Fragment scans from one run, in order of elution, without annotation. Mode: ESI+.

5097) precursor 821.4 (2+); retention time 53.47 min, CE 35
(813.1,100); (682.5,90); (812.4,69); (739.0,67);
(804.2,62); (668.6,59); (1226.5,48); (805.1,45);
(1169.5,45); (1133.6,36); (1246.6,35); (799.1,34);
(1227.5,34); (691.4,31); (733.5,29); (1247.6,26);
(1170.6,25); (396.2,23); (702.1,23); (677.1,23);
(1134.5,19); (478.3,19); (791.0,18); (748.1,17);
(1059.4,17); (1141.6,17); (1070.4,16); (648.5,16);
(725.1,16); (660.7,15); (962.5,15); (379.1,15);
(577.3,14); (800.2,14); (1363.7,14); (795.6,13)

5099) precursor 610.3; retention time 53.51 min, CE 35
(449.2,100); (448.2,87); (398.3,70); (397.3,65);
(578.3,25); (195.1,16); (366.3,12); (436.2,12);
(437.3,12); (577.2,9); (369.2,8); (365.2,8);
(236.2,7); (368.2,7); (593.3,6); (196.2,5);
(396.7,5); (592.3,4)

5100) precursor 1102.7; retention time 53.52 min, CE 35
(666.4,100); (665.3,67); (1084.6,36); (648.4,26);
(1044.5,25); (647.3,21); (486.3,20); (607.3,14);
(485.2,13); (893.3,10); (608.2,9); (989.6,8);
(339.2,8); (487.2,7); (971.5,7); (504.3,6);
(892.2,6); (537.4,6); (1074.6,5); (1043.6,5);
(392.4,4); (834.4,4)

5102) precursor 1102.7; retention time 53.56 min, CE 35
(666.4,100); (665.3,77); (1084.7,37); (1044.3,28);
(647.4,21); (648.4,15); (486.2,15); (485.3,11);
(892.3,9); (487.3,9); (1083.9,8); (1074.7,8);
(608.4,8); (989.6,7); (971.5,7); (893.3,6);
(633.5,5); (339.1,5); (607.5,4); (746.4,4);
(508.1,4)

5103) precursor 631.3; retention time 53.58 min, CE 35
(599.2,100); (567.3,7); (387.2,6); (365.4,6)

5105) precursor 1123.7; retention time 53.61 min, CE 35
(1065.6,100); (1105.7,26); (994.6,8); (1066.6,4);
(1037.6,4)

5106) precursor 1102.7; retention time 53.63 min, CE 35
(666.3,100); (665.3,70); (1084.7,49); (1044.5,28);
(648.3,26); (647.3,22); (486.3,20); (485.3,15);
(339.2,11); (893.4,11); (892.2,11); (1084.1,9);
(971.6,8); (487.1,6); (504.3,6); (970.9,5);
(874.2,5); (598.2,4); (607.3,4)

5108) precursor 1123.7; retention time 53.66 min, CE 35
(1065.6,100); (1105.7,24); (994.6,7); (1037.6,4)

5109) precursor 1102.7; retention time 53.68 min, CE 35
(666.4,100); (1084.7,59); (665.2,48); (1044.6,28);
(485.3,23); (648.4,22); (647.3,21); (486.3,18);
(892.5,13); (893.3,10); (608.3,9); (607.2,8);
(971.4,8); (1043.8,7); (339.3,7); (504.5,6);
(746.4,5); (340.3,5); (599.3,5); (505.3,5);
(620.5,4); (598.4,4); (536.5,4); (632.5,4)

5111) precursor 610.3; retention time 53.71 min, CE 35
(448.2,100); (397.3,71); (449.2,71); (398.3,56);
(578.3,21); (195.1,14); (436.2,14); (577.3,13);
(368.2,11); (365.3,10); (437.2,8); (369.3,8);
(366.3,7); (236.1,6); (592.4,5)

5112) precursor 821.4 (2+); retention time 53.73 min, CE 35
(812.7,100); (668.5,51); (682.3,51); (683.0,41);
(804.6,37); (1226.5,37); (1246.5,31); (1133.5,29);
(1169.5,29); (813.6,26); (725.2,25); (733.7,24);
(702.2,23); (739.6,22); (1227.6,22); (691.1,20);
(799.2,20); (1247.6,19); (1134.6,18); (738.8,17);
(396.3,16); (478.3,16); (1170.7,15); (962.4,14);
(803.8,14); (583.2,13); (577.4,12); (648.5,12);
(659.8,12); (1070.5,12); (421.2,11); (791.7,11);
(693.6,11); (1363.6,10); (726.2,9); (747.3,9)

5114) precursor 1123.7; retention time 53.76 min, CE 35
(1065.6,100); (1105.7,24); (994.6,7)

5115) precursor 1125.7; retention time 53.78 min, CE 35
(1067.6,100); (1066.7,48); (1107.7,25); (1106.6,11);
(996.6,6); (995.6,5); (1065.7,5); (1039.7,4)

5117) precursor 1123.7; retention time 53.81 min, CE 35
(1065.6,100); (1105.6,25); (994.6,8)

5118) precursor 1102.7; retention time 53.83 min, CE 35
(666.4,100); (665.2,64); (1084.7,59); (486.3,27);
(1044.7,20); (1043.9,20); (647.4,18); (485.3,18);
(648.4,17); (892.5,15); (339.2,13); (971.3,11);
(608.5,11); (340.2,7); (633.5,6); (598.4,6);
(504.4,6); (536.4,6); (505.4,6); (893.5,5);
(746.5,5); (487.3,5); (599.4,4)

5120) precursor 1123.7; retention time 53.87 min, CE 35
(1065.6,100); (1105.7,25); (994.6,7)

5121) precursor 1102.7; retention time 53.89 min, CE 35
(666.4,100); (665.4,69); (1084.6,36); (648.3,30);
(1044.4,29); (647.3,26); (608.4,22); (486.5,17);
(485.6,14); (892.2,13); (893.2,9); (504.4,9);
(607.4,6); (989.5,6); (599.2,6); (487.3,5);
(632.3,5)

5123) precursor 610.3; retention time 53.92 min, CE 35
(448.2,100); (449.3,73); (397.2,72); (398.2,62);
(578.4,22); (195.2,16); (436.2,12); (577.3,10);
(437.2,9); (366.2,9); (365.3,8); (368.2,8);
(236.2,7); (369.3,6); (592.4,5); (196.2,4)

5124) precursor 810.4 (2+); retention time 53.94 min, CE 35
(736.6,100); (680.0,57); (1164.5,18); (787.9,15);
(722.6,15); (666.0,13); (1221.6,11); (1165.6,8);
(1065.5,8); (793.6,8); (727.6,7); (788.5,6);
(994.5,4); (1222.6,4)

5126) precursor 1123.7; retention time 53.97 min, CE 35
(1065.6,100); (1105.7,25); (994.6,8); (1037.6,4)

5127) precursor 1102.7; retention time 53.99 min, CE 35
(666.3,100); (1084.6,74); (665.2,67); (648.5,32);
(1044.5,24); (486.3,24); (485.3,18); (647.4,17);
(487.3,10); (892.8,8); (608.5,7); (607.6,6);
(391.4,6); (514.2,6); (392.4,5); (989.5,5);
(1074.7,5); (860.5,5); (1043.8,5); (504.3,4)

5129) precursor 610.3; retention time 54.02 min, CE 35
(448.2,100); (397.2,77); (449.2,63); (398.3,46);
(578.3,18); (195.1,16); (577.3,15); (436.2,14);
(368.2,9); (365.2,9); (366.2,8); (437.2,8);
(236.2,6); (369.3,5)

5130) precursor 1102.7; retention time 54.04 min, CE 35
(666.3,100); (665.3,73); (1084.7,49); (1044.4,26);
(486.3,26); (648.4,25); (647.3,24); (485.4,19);
(892.5,16); (893.5,14); (608.4,14); (1083.9,9);
(514.5,8); (536.3,8); (505.2,7); (607.3,7);
(989.4,7); (504.3,6); (970.7,5); (633.3,5);
(339.2,5); (599.4,5); (598.5,4)

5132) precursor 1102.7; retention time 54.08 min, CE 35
(666.3,100); (665.3,60); (1084.6,42); (1044.4,28);
(648.3,27); (647.2,22); (486.3,13); (485.4,11);
(892.5,10); (608.3,10); (339.3,8); (834.3,8);
(893.4,8); (599.4,8); (891.7,7); (504.4,6);
(514.5,4); (971.6,4); (487.4,4)

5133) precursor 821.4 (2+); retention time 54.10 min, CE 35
(812.7,100); (682.5,84); (668.5,67); (804.2,59);
(1226.5,48); (1246.7,45); (1169.5,39); (1133.6,39);
(648.4,30); (1227.6,28); (738.8,25); (1170.6,22);
(799.3,20); (702.0,20); (1134.6,19); (805.0,19);
(478.2,19); (677.1,19); (734.1,18); (747.8,17);
(1070.4,17); (733.4,17); (1247.7,16); (690.8,16);
(680.4,16); (421.4,16); (1363.7,15); (813.7,15);
(396.3,14); (724.9,14); (739.5,14); (725.6,14);
(673.5,13); (707.3,13); (757.1,13); (1141.5,12)

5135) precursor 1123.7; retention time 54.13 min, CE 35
(1065.6,100); (1105.6,24); (994.6,8)

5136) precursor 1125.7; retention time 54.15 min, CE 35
(1067.6,100); (1066.6,44); (1107.7,28); (1106.7,9);
(996.6,6)

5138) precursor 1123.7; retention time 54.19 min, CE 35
(1065.6,100); (1105.7,23); (994.6,8); (1037.6,4)

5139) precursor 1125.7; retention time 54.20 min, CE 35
(1067.6,100); (1066.7,50); (1107.7,27); (1106.9,11);
(996.6,9); (1039.7,5)

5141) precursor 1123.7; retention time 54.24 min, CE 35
(1065.6,100); (1105.6,24); (994.6,7); (1037.6,4)

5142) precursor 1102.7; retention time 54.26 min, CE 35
(666.3,100); (665.3,69); (1084.6,38); (648.3,30);
(1044.4,29); (647.3,20); (486.4,15); (892.4,14);
(485.6,13); (608.4,7); (971.6,7); (1043.6,7);
(746.0,7); (607.3,6); (893.3,6); (339.1,6);
(504.3,6); (971.0,4)

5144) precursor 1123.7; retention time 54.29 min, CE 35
(1065.6,100); (1105.6,25); (994.6,7); (1037.6,4)

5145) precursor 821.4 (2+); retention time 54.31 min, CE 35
(812.7,100); (682.6,69); (668.5,68); (1169.5,43);
(1226.5,42); (1246.7,35); (804.4,31); (677.2,27);
(478.3,25); (738.8,24); (1133.5,24); (803.7,21);
(1247.7,20); (805.0,20); (1227.6,20); (813.6,19);
(733.3,19); (1134.5,18); (799.6,17); (1170.4,17);
(962.5,17); (1070.6,16); (690.7,16); (747.2,14);
(673.6,14); (725.4,14); (724.7,13); (648.3,13);
(1059.6,13); (1141.7,12); (739.5,12); (734.0,12);
(659.9,11); (396.4,11); (701.8,10); (791.0,10)

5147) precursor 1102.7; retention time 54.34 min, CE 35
(666.3,100); (665.3,50); (1084.5,43); (1044.5,28);
(648.4,25); (647.2,20); (485.3,15); (486.3,14);
(607.4,12); (608.3,10); (892.3,8); (746.0,7);
(339.2,6); (893.4,6); (487.5,5); (633.4,4);
(632.5,4); (891.5,4)

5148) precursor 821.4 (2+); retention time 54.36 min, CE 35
(812.7,100); (804.3,67); (682.3,61); (1169.5,61);
(668.6,56); (739.0,55); (1246.6,54); (1226.5,51);
(1133.5,40); (733.7,35); (683.0,34); (1227.5,28);
(677.1,26); (1170.5,26); (648.3,22); (813.5,21);
(396.3,21); (805.0,20); (962.5,20); (690.7,20);
(724.9,18); (1070.4,16); (1134.5,16); (478.2,15);
(747.6,15); (421.3,15); (1247.6,15); (798.9,14);
(1363.6,14); (701.8,13); (725.5,13); (673.8,12);
(702.4,12); (1141.8,12); (401.4,11); (577.5,11)

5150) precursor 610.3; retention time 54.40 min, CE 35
(448.2,100); (397.2,73); (449.2,53); (398.3,45);
(578.3,15); (195.1,15); (577.3,14); (365.2,13);
(436.2,13); (368.2,9); (366.3,8); (437.2,7);
(236.1,6); (369.2,5); (592.4,4)

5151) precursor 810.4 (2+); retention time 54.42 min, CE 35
(736.5,100); (680.0,56); (788.1,21); (722.6,17);
(666.1,17); (1164.5,16); (793.2,9); (1221.6,9);
(727.7,8); (1165.5,7); (1065.5,7)

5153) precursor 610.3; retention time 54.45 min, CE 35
(448.2,100); (397.2,75); (449.3,62); (398.3,50);
(195.1,16); (436.1,15); (578.4,14); (577.3,14);
(365.2,10); (368.2,9); (366.2,9); (437.2,9);
(236.2,7); (369.3,5)

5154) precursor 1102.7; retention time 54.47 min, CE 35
(666.4,100); (665.3,62); (1084.7,34); (648.4,30);
(1044.6,21); (485.2,18); (647.4,17); (486.3,16);
(608.4,13); (892.5,13); (1084.0,10); (607.3,8);
(989.2,8); (893.3,7); (372.3,6); (1043.8,6);
(339.3,6); (971.5,6); (875.5,6); (505.4,5);
(746.4,5); (1074.5,4)

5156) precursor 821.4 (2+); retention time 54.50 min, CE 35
(812.7,100); (668.6,48); (739.0,43); (1169.5,41);
(1226.5,41); (682.3,36); (1133.5,35); (683.1,35);
(1246.6,33); (677.1,30); (813.5,28); (725.1,27);
(1170.5,27); (1247.6,27); (799.5,26); (804.4,24);
(478.3,23); (1227.5,22); (805.2,22); (1134.7,19);
(733.6,17); (962.5,17); (648.3,16); (577.4,16);
(396.3,15); (691.5,15); (693.7,15); (701.9,15);
(747.3,14); (660.5,14); (1070.4,13); (798.9,12);
(757.2,12); (669.5,11); (673.8,11); (583.4,11)

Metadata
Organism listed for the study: Eucalyptus camaldulensis
Mass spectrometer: LTQ-FT (Thermo Fisher Scientific)
Sample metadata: organism: Eucalyptus camaldulensis; isolate: KDRI2022_SE32_EC0001; tissue: leaf
Data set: Eucalyptus camaldulensis leaf metabolite analysis
Repository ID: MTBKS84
